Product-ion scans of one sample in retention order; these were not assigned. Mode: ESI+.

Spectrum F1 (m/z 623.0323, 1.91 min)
# m/z (Th);I(rel) (%)
623.032;100
558.015;28
541.008;10
540.004;85
478.986;4
477.985;35
475.989;19
457.978;5
455.982;16
415.965;12
413.970;12
393.962;18
353.946;4
351.950;7
331.943;10
291.923;4
290.912;4
289.930;6

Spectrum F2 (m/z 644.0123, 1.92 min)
# m/z (Th);I(rel) (%)
644.012;25
602.023;14
540.004;3
455.980;3
359.204;3
343.211;4
342.202;10
341.199;41
340.187;15
339.179;48
338.168;3
337.163;4
329.226;4
328.222;18
327.218;100
326.209;10
325.201;21
323.184;2

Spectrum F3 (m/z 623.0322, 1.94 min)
# m/z (Th);I(rel) (%)
623.032;100
559.018;4
558.015;25
541.007;10
540.004;81
477.984;33
475.989;17
457.978;5
455.982;16
415.966;11
413.970;12
393.962;16
373.956;3
351.951;7
331.942;9
291.924;4
289.929;4

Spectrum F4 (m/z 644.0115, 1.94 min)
# m/z (Th);I(rel) (%)
644.013;20
622.034;4
603.037;3
602.026;16
480.403;3
343.215;9
343.178;6
342.200;13
341.198;48
340.186;10
339.184;57
337.162;4
329.228;6
328.221;37
327.218;100
326.207;9
325.201;28
323.189;4

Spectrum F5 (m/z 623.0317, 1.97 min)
# m/z (Th);I(rel) (%)
623.032;100
558.014;26
541.005;9
540.004;83
478.986;4
477.986;32
475.989;17
457.979;5
455.983;16
415.966;11
413.969;10
393.963;17
353.946;4
351.950;6
331.941;10
290.913;4
289.929;5
269.922;4

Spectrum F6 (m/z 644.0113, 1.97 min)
# m/z (Th);I(rel) (%)
644.007;25
622.023;4
602.024;22
582.022;4
540.002;3
345.231;5
343.211;9
343.181;4
342.202;6
341.198;40
340.183;8
339.183;55
337.177;3
329.236;3
328.223;16
327.218;100
326.210;6
325.204;33

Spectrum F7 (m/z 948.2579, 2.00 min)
# m/z (Th);I(rel) (%)
678.906;1
645.020;5
644.010;38
622.023;3
562.445;2
548.719;1
346.237;2
345.230;4
341.189;2
339.185;2
329.224;5
328.222;29
327.217;100
326.196;2
325.202;19

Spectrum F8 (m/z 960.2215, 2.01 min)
# m/z (Th);I(rel) (%)
645.013;9
644.011;100
622.025;6
609.994;3
357.191;6
345.226;6
344.217;4
343.213;12
343.176;3
342.201;10
341.197;69
341.160;3
340.185;29
339.182;83
337.160;8
327.219;6
226.933;3
158.939;3

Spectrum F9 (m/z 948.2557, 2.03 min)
# m/z (Th);I(rel) (%)
645.016;5
644.014;27
622.030;2
546.737;1
355.185;1
346.227;1
345.227;3
329.228;2
328.220;23
327.218;100
326.204;5
325.202;17
226.933;1

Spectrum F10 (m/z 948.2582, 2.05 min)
# m/z (Th);I(rel) (%)
645.011;5
644.012;31
626.870;1
622.026;3
529.573;2
473.505;1
368.251;1
345.229;2
341.201;1
339.176;2
329.224;2
328.221;23
327.218;100
326.208;3
325.202;16
323.189;2
158.939;2

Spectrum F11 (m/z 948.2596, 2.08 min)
# m/z (Th);I(rel) (%)
795.122;1
645.011;6
644.012;28
552.891;2
368.247;1
345.224;3
342.191;2
341.196;3
339.182;2
329.225;4
328.220;24
327.217;100
327.180;2
326.203;3
325.202;24
324.188;2

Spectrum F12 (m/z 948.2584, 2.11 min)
# m/z (Th);I(rel) (%)
646.020;2
645.012;5
644.010;43
458.273;1
368.245;4
345.233;3
341.201;1
339.193;2
329.226;3
328.224;22
327.280;1
327.217;100
327.163;1
326.206;2
325.203;17
324.196;2

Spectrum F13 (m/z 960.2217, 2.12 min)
# m/z (Th);I(rel) (%)
645.019;21
644.010;100
600.944;3
357.194;8
344.218;19
343.215;85
342.200;7
341.197;66
340.188;16
339.181;64
338.166;5
337.169;4
327.225;6
300.847;3
158.938;3

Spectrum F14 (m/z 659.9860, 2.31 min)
# m/z (Th);I(rel) (%)
602.022;10
361.227;10
359.210;21
357.194;40
356.180;30
355.215;23
355.178;100
354.201;10
353.199;22
344.213;10
343.218;35
343.173;12
342.200;20
341.196;82
340.184;16
339.182;49
327.217;50
325.198;14

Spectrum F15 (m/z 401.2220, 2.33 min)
# m/z (Th);I(rel) (%)
401.223;100
399.204;20
397.951;8
395.962;11
393.960;9
351.956;7
343.213;15
342.204;8
341.198;27
339.186;16
329.157;6
188.901;7
145.073;9
133.943;17
121.072;7
119.056;13
115.930;34
109.069;6

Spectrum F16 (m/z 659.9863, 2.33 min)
# m/z (Th);I(rel) (%)
622.030;6
361.232;6
359.208;14
357.194;34
356.182;14
355.212;20
355.177;56
354.203;8
353.196;18
353.163;9
344.218;11
343.215;42
342.199;26
341.198;100
340.183;6
339.181;44
327.218;31
325.201;13

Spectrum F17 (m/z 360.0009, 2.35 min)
# m/z (Th);I(rel) (%)
358.196;98
357.194;100
225.109;58
209.114;28
197.111;41
183.095;48
171.095;34
161.108;33
159.090;51
149.070;41
147.090;52
145.073;82
135.088;26
134.076;34
133.074;42
131.057;52
119.054;51
81.031;50

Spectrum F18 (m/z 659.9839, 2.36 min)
# m/z (Th);I(rel) (%)
622.027;10
602.018;10
361.226;11
359.212;15
357.194;33
356.218;10
356.184;16
355.216;22
355.179;79
353.200;22
343.212;37
342.199;24
341.197;100
340.185;20
339.181;55
327.221;35
325.199;7
214.888;7

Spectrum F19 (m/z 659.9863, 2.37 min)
# m/z (Th);I(rel) (%)
622.021;7
359.207;14
358.198;9
357.192;46
357.158;11
356.216;11
355.179;88
353.199;23
345.228;10
344.216;13
343.215;46
342.201;25
341.200;100
341.157;11
340.184;15
339.183;39
327.217;27
326.203;12

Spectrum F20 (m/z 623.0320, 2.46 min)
# m/z (Th);I(rel) (%)
623.031;100
558.016;26
541.006;10
540.004;82
478.984;4
477.985;30
475.989;17
457.979;6
455.982;17
415.965;10
413.969;13
393.962;18
373.955;4
351.949;6
331.943;9
289.929;4

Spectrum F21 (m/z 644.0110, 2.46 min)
# m/z (Th);I(rel) (%)
644.011;19
622.022;4
602.025;12
518.006;3
500.474;3
357.197;5
343.215;11
342.200;9
341.196;48
340.187;9
339.183;49
329.228;3
329.192;3
328.221;24
327.217;100
326.204;10
325.203;30
245.098;2

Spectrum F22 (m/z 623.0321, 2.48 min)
# m/z (Th);I(rel) (%)
623.032;100
558.014;26
541.006;8
540.004;86
478.982;4
477.985;30
475.989;20
457.978;5
455.982;15
415.965;12
413.971;11
393.963;18
373.956;4
351.950;7
331.943;10
289.929;6

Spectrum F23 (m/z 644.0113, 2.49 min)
# m/z (Th);I(rel) (%)
644.012;16
622.034;9
617.969;4
602.018;16
582.023;3
343.213;15
342.200;18
341.199;35
340.184;10
339.183;41
337.165;5
329.226;6
328.222;21
327.218;100
327.183;4
326.203;8
325.200;38
304.903;4

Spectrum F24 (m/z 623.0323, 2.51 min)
# m/z (Th);I(rel) (%)
623.032;100
558.015;28
541.007;10
540.004;85
477.986;33
475.990;17
457.978;6
455.983;16
415.965;11
413.969;13
393.963;18
353.945;4
351.950;6
331.943;10
329.948;4
289.929;6

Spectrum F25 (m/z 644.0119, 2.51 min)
# m/z (Th);I(rel) (%)
644.013;28
622.035;4
602.018;19
407.204;3
344.213;3
343.212;14
342.202;11
341.199;40
341.163;5
341.104;3
340.187;5
339.185;34
329.233;5
328.219;27
327.218;100
326.203;11
325.201;33
323.186;3

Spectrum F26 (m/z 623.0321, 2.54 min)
# m/z (Th);I(rel) (%)
623.031;100
558.015;28
541.005;9
540.004;82
477.985;33
475.989;18
457.978;6
455.982;17
415.966;11
413.969;11
393.962;20
353.946;4
351.950;6
331.943;9
291.925;4
289.930;5
269.921;4
125.962;4

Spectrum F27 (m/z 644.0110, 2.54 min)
# m/z (Th);I(rel) (%)
644.012;30
602.025;15
357.191;3
345.230;7
344.215;3
343.217;14
342.203;15
341.196;52
340.186;16
339.180;40
338.179;3
337.167;5
329.224;5
328.221;17
327.217;100
326.198;3
325.202;23
323.181;3

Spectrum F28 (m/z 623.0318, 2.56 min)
# m/z (Th);I(rel) (%)
623.031;100
558.015;28
541.007;9
540.003;87
477.985;33
475.989;18
457.978;4
455.982;16
415.965;11
413.969;12
395.958;4
393.962;18
351.949;7
331.942;9
329.948;4
290.913;4
289.930;5

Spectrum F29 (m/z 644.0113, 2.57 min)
# m/z (Th);I(rel) (%)
644.012;18
622.019;7
602.019;11
465.167;3
357.195;3
345.230;4
344.222;6
344.182;3
343.214;34
342.201;6
341.197;49
340.181;12
339.181;28
329.226;3
328.220;23
327.218;100
326.203;3
325.200;20

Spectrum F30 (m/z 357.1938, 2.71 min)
# m/z (Th);I(rel) (%)
357.194;100
355.214;14
355.175;24
281.175;5
250.922;4
239.130;4
233.098;7
225.147;4
197.110;6
183.094;4
171.091;5
169.074;5
159.091;4
155.062;8
149.070;5
145.072;8
143.058;6
107.054;4

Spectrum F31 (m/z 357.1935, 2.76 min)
# m/z (Th);I(rel) (%)
357.193;100
355.210;7
355.178;8
253.178;3
233.097;5
220.918;3
197.109;6
173.070;3
171.095;2
163.049;2
161.069;2
155.064;2
147.092;3
145.073;4
133.073;5
131.056;2
119.055;2
95.052;3

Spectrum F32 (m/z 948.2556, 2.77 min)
# m/z (Th);I(rel) (%)
645.028;4
644.011;23
622.029;2
357.198;2
345.225;3
329.228;4
328.219;30
327.217;100
325.198;14
143.091;6
86.059;3

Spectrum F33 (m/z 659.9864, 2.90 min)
# m/z (Th);I(rel) (%)
602.029;8
361.224;14
359.212;8
358.196;15
357.192;35
356.181;14
355.215;10
355.178;49
353.195;11
345.231;19
344.215;11
343.213;50
342.202;21
341.196;100
339.183;41
337.159;9
327.215;21
325.203;14

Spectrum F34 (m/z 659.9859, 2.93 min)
# m/z (Th);I(rel) (%)
602.020;10
361.223;10
359.211;24
357.193;38
356.195;8
355.218;21
355.176;69
353.201;14
353.163;8
345.233;15
344.216;18
343.210;70
342.202;28
341.198;100
340.187;10
339.181;53
337.171;11
327.217;32

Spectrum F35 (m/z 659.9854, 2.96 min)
# m/z (Th);I(rel) (%)
361.221;7
359.211;20
358.196;10
357.194;28
356.214;8
356.183;10
355.177;59
353.202;10
345.227;19
344.218;9
343.212;41
342.202;30
341.197;100
340.186;23
339.183;57
328.223;10
327.220;23
325.199;8

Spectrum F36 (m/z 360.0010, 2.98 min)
# m/z (Th);I(rel) (%)
358.194;39
357.193;100
299.190;29
283.192;24
253.179;29
239.127;25
225.144;27
211.129;26
199.128;34
197.114;34
183.094;41
157.074;26
147.089;27
133.072;36
131.058;46
123.052;22
119.057;48
105.038;28

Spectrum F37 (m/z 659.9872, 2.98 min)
# m/z (Th);I(rel) (%)
622.031;7
602.014;7
361.225;7
359.210;11
358.198;11
357.194;28
356.181;22
355.177;73
353.199;13
345.226;7
344.213;14
343.212;53
342.201;23
341.199;100
340.188;11
339.178;31
327.218;29
325.202;17

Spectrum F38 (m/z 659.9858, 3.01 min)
# m/z (Th);I(rel) (%)
602.016;3
361.226;3
360.206;2
359.210;4
357.194;16
356.182;5
355.177;23
353.198;7
345.230;10
344.217;16
343.214;100
342.197;11
341.196;49
340.186;13
339.181;40
337.169;4
327.215;8
325.202;8

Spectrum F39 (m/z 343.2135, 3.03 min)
# m/z (Th);I(rel) (%)
343.212;100
341.197;20
325.204;25
225.142;4
183.095;4
177.141;5
165.067;4
163.090;5
159.090;5
149.067;4
147.089;5
143.058;7
133.074;4
131.056;6
119.057;3
107.052;8
91.019;3
81.034;6

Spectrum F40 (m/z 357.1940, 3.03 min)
# m/z (Th);I(rel) (%)
357.193;100
355.176;47
301.206;11
269.171;13
255.155;10
241.181;11
237.152;11
225.142;14
213.145;21
199.130;13
187.125;21
184.102;10
183.093;12
159.088;13
157.077;11
155.062;15
145.074;14
119.055;13

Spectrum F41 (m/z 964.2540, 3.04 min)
# m/z (Th);I(rel) (%)
659.285;1
646.021;2
645.019;4
644.009;17
622.029;3
357.204;2
346.233;3
345.225;8
344.216;31
343.214;100
342.197;4
341.197;16
340.185;3
339.181;9
328.226;1
327.221;2
326.206;1
325.201;4

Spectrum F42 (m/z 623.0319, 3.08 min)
# m/z (Th);I(rel) (%)
623.032;100
558.015;27
541.009;10
540.003;85
478.983;5
477.985;35
475.989;18
457.979;5
455.982;15
415.966;12
413.970;11
395.960;4
393.963;20
351.950;8
331.943;10
290.912;4
289.929;7
269.922;4

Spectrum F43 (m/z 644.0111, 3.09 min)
# m/z (Th);I(rel) (%)
644.006;13
622.030;3
602.021;9
355.176;3
344.217;7
343.213;21
342.201;7
341.197;33
340.186;3
339.181;38
337.166;4
329.194;4
328.221;27
327.218;100
326.206;10
325.204;23
323.185;3
264.252;3

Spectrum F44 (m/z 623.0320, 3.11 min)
# m/z (Th);I(rel) (%)
623.032;100
558.016;25
541.006;9
540.004;79
477.985;32
475.989;18
457.977;5
455.981;15
415.966;11
413.970;11
393.962;17
351.949;6
331.942;8
290.914;4
289.929;5

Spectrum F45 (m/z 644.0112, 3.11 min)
# m/z (Th);I(rel) (%)
644.009;24
637.971;4
622.031;8
602.019;10
539.998;5
520.501;5
357.191;5
344.221;5
343.215;29
342.206;7
341.199;37
340.186;14
339.184;36
329.225;6
328.219;13
327.217;100
326.205;5
325.203;24

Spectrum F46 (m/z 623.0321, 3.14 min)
# m/z (Th);I(rel) (%)
623.032;100
558.014;29
541.005;9
540.003;85
478.981;4
477.985;33
475.989;20
457.979;5
455.982;16
415.966;12
413.969;11
393.963;18
353.946;4
351.950;7
331.942;11
290.913;4
289.929;6
269.921;4

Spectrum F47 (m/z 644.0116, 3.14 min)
# m/z (Th);I(rel) (%)
644.012;31
602.022;14
582.023;5
520.507;4
485.118;4
357.193;6
343.212;31
342.210;11
341.197;41
340.183;10
339.184;49
337.169;5
328.224;17
327.216;100
326.206;10
325.204;21
223.008;4

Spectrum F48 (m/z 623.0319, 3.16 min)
# m/z (Th);I(rel) (%)
623.032;100
559.018;4
558.014;29
541.007;9
540.003;88
477.985;36
475.989;20
457.978;5
455.983;16
415.966;12
413.970;14
395.959;4
393.962;19
353.945;5
351.950;7
331.943;9
289.930;5
269.921;4

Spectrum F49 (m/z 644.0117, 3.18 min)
# m/z (Th);I(rel) (%)
644.013;18
622.027;4
602.023;11
436.835;3
402.964;4
345.233;11
343.214;30
343.177;4
342.203;14
341.196;67
340.184;5
339.184;33
337.163;6
329.193;4
328.222;25
327.218;100
326.210;5
325.203;44

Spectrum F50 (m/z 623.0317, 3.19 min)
# m/z (Th);I(rel) (%)
623.032;100
558.016;29
541.005;9
540.004;84
478.986;5
477.985;34
475.990;22
457.979;6
455.982;18
415.966;11
413.970;12
395.958;5
393.963;19
353.946;4
351.950;9
331.943;10
289.929;7
269.921;5

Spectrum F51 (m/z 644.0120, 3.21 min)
# m/z (Th);I(rel) (%)
644.011;33
602.029;11
521.514;4
482.474;3
353.204;4
345.226;11
343.216;23
342.199;14
341.196;57
340.186;12
339.184;39
328.222;32
327.218;100
327.183;7
326.207;8
325.199;30

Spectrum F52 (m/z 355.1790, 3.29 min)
# m/z (Th);I(rel) (%)
355.178;100
353.162;20
315.196;11
310.886;10
285.169;13
233.032;10
211.124;10
157.072;14
145.078;18
143.059;16
137.070;11
135.056;10
128.030;9

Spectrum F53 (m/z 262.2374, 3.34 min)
# m/z (Th);I(rel) (%)
262.237;100
223.045;8
175.124;8
161.107;11
147.089;19
135.085;10
133.073;15
128.019;7
123.091;8
121.071;19
119.054;18
109.070;11
107.054;13
105.037;28
98.943;8
95.053;21
93.036;14
77.003;6

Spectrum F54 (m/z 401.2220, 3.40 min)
# m/z (Th);I(rel) (%)
401.222;100
399.207;23
359.178;7
343.213;18
341.194;27
340.191;4
339.181;9
309.097;4
194.915;6
177.023;4
171.092;5
157.079;4
133.073;4
121.071;4
119.054;4
115.928;10
107.052;6
80.912;4

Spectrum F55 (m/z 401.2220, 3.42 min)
# m/z (Th);I(rel) (%)
401.222;100
399.205;16
357.193;2
344.218;6
343.214;11
342.206;4
341.197;12
339.179;6
247.915;3
211.124;2
183.096;2
157.075;5
119.054;4
115.928;5
98.943;2
97.032;2
95.052;3
81.030;2

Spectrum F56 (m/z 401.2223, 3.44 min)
# m/z (Th);I(rel) (%)
401.221;100
399.201;8
357.166;4
344.213;3
343.213;26
342.201;14
341.197;26
341.164;4
339.180;6
265.096;3
157.074;6
145.075;4
137.070;4
133.940;4
121.071;3
115.926;4
107.055;6
105.038;4

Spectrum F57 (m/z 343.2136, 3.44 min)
# m/z (Th);I(rel) (%)
343.215;100
341.199;27
325.199;8
215.153;7
199.128;10
185.108;8
173.109;10
171.093;12
161.069;8
159.090;11
158.080;8
157.076;13
147.089;9
145.075;17
143.057;7
105.035;9
93.035;15
84.924;7

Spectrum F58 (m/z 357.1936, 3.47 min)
# m/z (Th);I(rel) (%)
357.192;100
355.178;23
341.196;3
281.177;4
211.128;4
199.093;3
197.110;5
191.084;4
183.093;4
173.107;3
171.093;4
159.089;3
145.073;4
133.036;3
121.068;4
119.054;3
105.038;3
95.053;3

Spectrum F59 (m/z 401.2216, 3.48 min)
# m/z (Th);I(rel) (%)
401.222;100
399.203;13
375.944;3
343.211;8
342.202;5
341.196;11
339.187;4
311.930;2
188.896;3
159.087;4
143.056;2
125.963;2
121.070;3
119.056;3
115.928;6
107.051;2
105.038;7
93.035;2

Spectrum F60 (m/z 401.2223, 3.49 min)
# m/z (Th);I(rel) (%)
401.221;100
399.207;12
343.214;5
342.200;3
341.196;22
341.158;3
183.094;3
171.094;3
157.075;4
145.074;7
133.939;4
133.072;3
115.929;9
109.031;3
107.054;3
105.038;8
91.017;3
79.017;3

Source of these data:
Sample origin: Sarcophyton glaucum
Instrument: maXis
Preparation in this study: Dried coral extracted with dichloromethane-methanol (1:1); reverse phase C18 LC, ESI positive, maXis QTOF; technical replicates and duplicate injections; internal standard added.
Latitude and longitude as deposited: 7.18 N, 134.36 E
Method: C18 reverse phase, ESI positive, maXis
Strain: S. glaucum clade D
Setting: Wonder Channel
Extract: dichloromethane-methanol (1:1)
Material: soft coral crude extract
Data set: Sarcophyton coral samples from Palau
